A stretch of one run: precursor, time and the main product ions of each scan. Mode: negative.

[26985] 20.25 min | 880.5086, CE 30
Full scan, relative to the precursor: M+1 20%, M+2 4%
159.676:100.0;
319.464:88.4;
471.044:75.0

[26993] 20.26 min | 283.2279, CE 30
283.198:0.9;
283.264:100.0;
283.347:0.7

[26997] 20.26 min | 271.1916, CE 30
59.014:56.5;
87.009:51.1;
167.107:43.6;
183.104:52.3;
227.130:51.0;
238.872:45.6;
271.193:100.0

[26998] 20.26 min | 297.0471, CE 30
121.029:100.0;
215.093:79.0;
221.175:60.0;
297.045:70.9

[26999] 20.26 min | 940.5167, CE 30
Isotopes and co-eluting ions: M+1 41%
121.029:100.0;
122.033:4.4

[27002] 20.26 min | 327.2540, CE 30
59.014:100.0;
65.896:33.2;
80.044:29.5;
192.001:38.6;
327.257:97.5

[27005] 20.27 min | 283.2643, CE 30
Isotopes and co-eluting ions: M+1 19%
283.191:0.5;
283.198:0.8;
283.264:100.0;
283.329:0.5;
283.347:0.7

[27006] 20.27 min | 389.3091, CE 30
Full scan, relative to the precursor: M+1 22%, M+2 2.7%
59.014:100.0

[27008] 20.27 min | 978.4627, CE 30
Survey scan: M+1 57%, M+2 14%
146.623:34.1;
158.976:100.0;
166.460:30.6;
264.390:32.3;
277.259:30.0

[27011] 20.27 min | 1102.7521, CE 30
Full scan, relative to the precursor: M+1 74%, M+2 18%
281.250:14.0;
283.264:100.0;
288.910:7.1;
378.391:8.7;
429.726:7.5

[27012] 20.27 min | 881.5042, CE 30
267.236:84.8;
281.250:100.0;
289.942:90.3;
392.823:82.3

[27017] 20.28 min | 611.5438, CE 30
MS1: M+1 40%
73.107:98.1;
133.617:96.8;
330.044:97.6;
391.321:100.0

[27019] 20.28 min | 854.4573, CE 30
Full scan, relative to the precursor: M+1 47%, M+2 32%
100.106:79.5;
221.051:82.4;
246.988:81.3;
332.977:71.8;
348.651:79.9;
402.245:100.0;
823.963:74.9

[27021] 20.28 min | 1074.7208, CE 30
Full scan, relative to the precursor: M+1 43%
117.118:10.3;
255.233:100.0;
484.524:9.1;
534.568:8.7;
814.030:10.3;
837.815:10.0

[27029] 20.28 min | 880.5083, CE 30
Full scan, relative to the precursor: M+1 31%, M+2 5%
111.375:100.0;
137.315:93.6;
140.319:98.3;
208.656:74.3;
239.560:79.8;
259.688:94.3

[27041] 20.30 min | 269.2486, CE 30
237.873:8.7;
269.249:100.0

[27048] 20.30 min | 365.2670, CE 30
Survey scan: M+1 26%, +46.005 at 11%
50.516:7.7;
59.014:12.6;
114.549:7.0;
158.447:8.8;
283.264:100.0;
365.267:9.6

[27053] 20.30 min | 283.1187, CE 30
282.252:1.2;
283.199:0.8;
283.264:100.0;
283.347:0.7

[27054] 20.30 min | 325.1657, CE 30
59.014:36.6;
76.940:26.1;
225.150:32.0;
228.132:28.7;
325.169:100.0

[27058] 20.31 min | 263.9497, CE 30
54.756:88.9;
58.109:100.0;
62.291:86.0;
75.172:97.3;
91.246:90.3;
124.171:93.8;
138.407:88.6

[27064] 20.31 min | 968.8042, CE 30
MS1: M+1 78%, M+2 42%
253.218:64.6;
267.234:100.0;
281.247:33.2;
939.683:27.6;
968.806:38.8

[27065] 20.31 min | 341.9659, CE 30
68.996:24.0;
70.026:11.4;
102.859:10.7;
112.985:100.0;
182.984:11.0;
186.197:11.1

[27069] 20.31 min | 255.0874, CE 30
255.124:0.7;
255.200:4.8;
255.233:100.0

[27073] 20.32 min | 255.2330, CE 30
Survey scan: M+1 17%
173.046:0.7;
255.233:100.0

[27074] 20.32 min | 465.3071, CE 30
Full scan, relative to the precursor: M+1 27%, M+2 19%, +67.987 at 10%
59.014:100.0;
64.222:4.6;
85.581:5.2;
405.286:34.4

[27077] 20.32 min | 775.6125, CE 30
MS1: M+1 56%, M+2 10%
87.657:5.5;
240.457:5.5;
270.578:5.6;
405.284:12.2;
715.592:100.0;
716.596:24.2

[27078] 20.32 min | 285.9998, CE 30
59.014:100.0;
220.231:11.8

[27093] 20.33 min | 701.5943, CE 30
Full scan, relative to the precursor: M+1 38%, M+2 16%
279.327:17.5;
638.603:18.8;
641.577:100.0;
642.570:17.5

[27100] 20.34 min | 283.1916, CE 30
283.199:0.7;
283.264:100.0;
283.347:0.7

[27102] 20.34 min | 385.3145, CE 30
59.014:53.9;
91.022:35.4;
117.903:30.4;
151.908:28.2;
155.189:30.6;
369.283:100.0

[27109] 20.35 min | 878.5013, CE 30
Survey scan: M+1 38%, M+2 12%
97.944:91.2;
98.068:81.5;
117.073:85.7;
139.092:80.5;
142.893:82.6;
144.151:82.8;
152.808:90.3;
160.201:86.1;
168.888:80.1;
205.042:79.6;
220.898:95.1;
334.848:84.4;
358.683:82.1;
372.781:78.7;
423.830:83.0;
453.089:100.0;
593.591:95.9;
607.480:86.1;
668.646:83.4;
669.433:91.4;
816.620:91.6;
848.185:86.0

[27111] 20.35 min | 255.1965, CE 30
255.123:0.8;
255.161:1.0;
255.200:4.8;
255.233:100.0

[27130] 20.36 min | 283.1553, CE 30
283.199:0.7;
283.264:100.0;
283.347:0.7

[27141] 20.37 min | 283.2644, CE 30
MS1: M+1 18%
283.185:0.5;
283.198:0.7;
283.264:100.0;
283.328:0.5;
283.347:0.7

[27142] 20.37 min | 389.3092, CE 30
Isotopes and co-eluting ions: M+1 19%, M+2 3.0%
59.014:100.0

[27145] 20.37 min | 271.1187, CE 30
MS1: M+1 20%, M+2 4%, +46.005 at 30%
65.922:33.1;
271.120:100.0

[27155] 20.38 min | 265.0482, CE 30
51.894:27.1;
107.964:29.2;
121.030:100.0;
157.960:25.4

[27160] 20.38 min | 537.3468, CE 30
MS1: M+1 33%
59.014:100.0;
61.019:20.0;
61.988:43.5;
352.041:27.1;
477.323:65.5

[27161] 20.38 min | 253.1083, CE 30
57.569:33.7;
78.833:31.9;
102.242:28.1;
109.765:30.7;
117.574:28.7;
209.156:100.0;
250.478:28.4

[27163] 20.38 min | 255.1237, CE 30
173.046:100.0

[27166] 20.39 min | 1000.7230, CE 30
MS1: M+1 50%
105.591:75.1;
190.861:76.2;
238.383:100.0

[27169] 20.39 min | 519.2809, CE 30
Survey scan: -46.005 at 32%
59.014:79.5;
60.589:45.9;
76.526:47.5;
112.986:100.0;
123.636:44.7;
158.440:49.5;
159.703:45.0;
248.623:59.1;
251.001:43.7

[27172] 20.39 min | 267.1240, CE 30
51.299:78.2;
58.869:81.0;
58.931:86.5;
59.341:76.3;
60.613:79.2;
85.400:89.9;
108.517:77.1;
111.374:69.2;
142.033:100.0

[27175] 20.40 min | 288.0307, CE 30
59.014:100.0;
203.973:13.9;
227.973:17.0;
228.981:4.4

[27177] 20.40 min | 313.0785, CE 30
59.014:18.5;
74.991:8.1;
91.022:100.0;
103.954:6.1

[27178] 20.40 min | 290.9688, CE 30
59.014:9.1;
61.988:100.0

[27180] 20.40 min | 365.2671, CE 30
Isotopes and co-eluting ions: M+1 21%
59.014:12.3;
160.813:7.3;
283.264:100.0;
365.270:14.7

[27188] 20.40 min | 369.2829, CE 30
59.014:25.0;
94.470:9.0;
99.009:15.3;
113.437:8.6;
369.284:100.0

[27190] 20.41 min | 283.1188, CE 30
282.252:1.1;
283.198:0.8;
283.264:100.0

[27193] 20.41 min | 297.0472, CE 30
121.030:66.2;
272.920:69.8;
297.047:100.0

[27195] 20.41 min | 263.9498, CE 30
50.838:71.1;
52.599:100.0;
52.827:72.6;
56.914:66.8;
59.014:68.6;
85.496:67.8;
141.393:67.4

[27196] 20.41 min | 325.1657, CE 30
307.880:32.0;
325.171:100.0

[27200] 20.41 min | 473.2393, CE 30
59.014:100.0;
384.932:25.9

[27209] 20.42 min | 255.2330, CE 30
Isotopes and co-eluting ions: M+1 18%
173.045:0.6;
255.233:100.0

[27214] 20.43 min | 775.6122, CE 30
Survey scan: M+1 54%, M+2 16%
244.833:5.4;
280.090:4.6;
372.778:5.1;
387.283:5.8;
426.271:4.7;
715.591:100.0;
716.597:23.0

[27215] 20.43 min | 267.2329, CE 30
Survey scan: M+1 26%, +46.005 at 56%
60.001:6.8;
60.930:6.6;
63.045:6.1;
81.029:7.7;
93.063:7.1;
95.975:6.9;
102.008:6.4;
102.019:6.4;
108.939:6.9;
110.075:6.3;
112.142:6.6;
121.065:6.4;
122.129:8.0;
131.121:7.6;
156.934:6.4;
186.041:6.9;
189.984:7.2;
196.847:6.8;
211.873:6.3;
230.276:6.8;
237.031:7.2;
267.233:100.0

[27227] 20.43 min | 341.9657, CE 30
61.988:13.1;
65.891:9.6;
67.066:10.3;
68.996:24.4;
77.050:10.6;
112.986:100.0

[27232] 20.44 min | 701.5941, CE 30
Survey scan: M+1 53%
341.232:15.9;
386.217:17.2;
641.570:100.0

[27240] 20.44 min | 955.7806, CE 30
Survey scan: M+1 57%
107.463:5.8;
145.540:5.1;
160.187:5.7;
171.391:6.5;
255.233:100.0;
255.305:6.4

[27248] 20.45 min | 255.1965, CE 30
255.163:0.6;
255.199:5.6;
255.233:100.0

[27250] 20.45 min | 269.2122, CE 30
70.011:12.2;
269.213:100.0

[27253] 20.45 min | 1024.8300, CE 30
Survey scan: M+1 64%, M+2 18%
111.059:4.8;
267.233:100.0;
268.239:7.8;
281.249:54.7;
282.253:16.0;
283.265:32.4;
295.264:90.0;
296.267:7.0;
309.279:8.4;
311.296:30.4;
333.703:5.8;
361.319:6.2;
406.275:6.4;
1024.842:70.3

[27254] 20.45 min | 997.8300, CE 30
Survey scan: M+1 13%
281.209:4.3;
281.249:100.0;
282.252:55.0;
283.258:7.9;
715.578:4.5;
732.600:5.4;
733.597:7.6;
997.837:44.6

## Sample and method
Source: Caenorhabditis elegans
Mass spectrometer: Thermo Orbitrap ID-X Tribrid
Study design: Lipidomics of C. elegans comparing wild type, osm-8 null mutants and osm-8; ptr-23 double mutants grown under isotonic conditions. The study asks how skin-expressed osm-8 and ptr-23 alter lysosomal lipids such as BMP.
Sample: medium: NGM plates with OP50, 51 mM NaCl; method: negative mode lipidomics, C18; time: day 1 adult; genotype: osm-8(dr170) mutant; material: whole worms (day 1 adults)
Project: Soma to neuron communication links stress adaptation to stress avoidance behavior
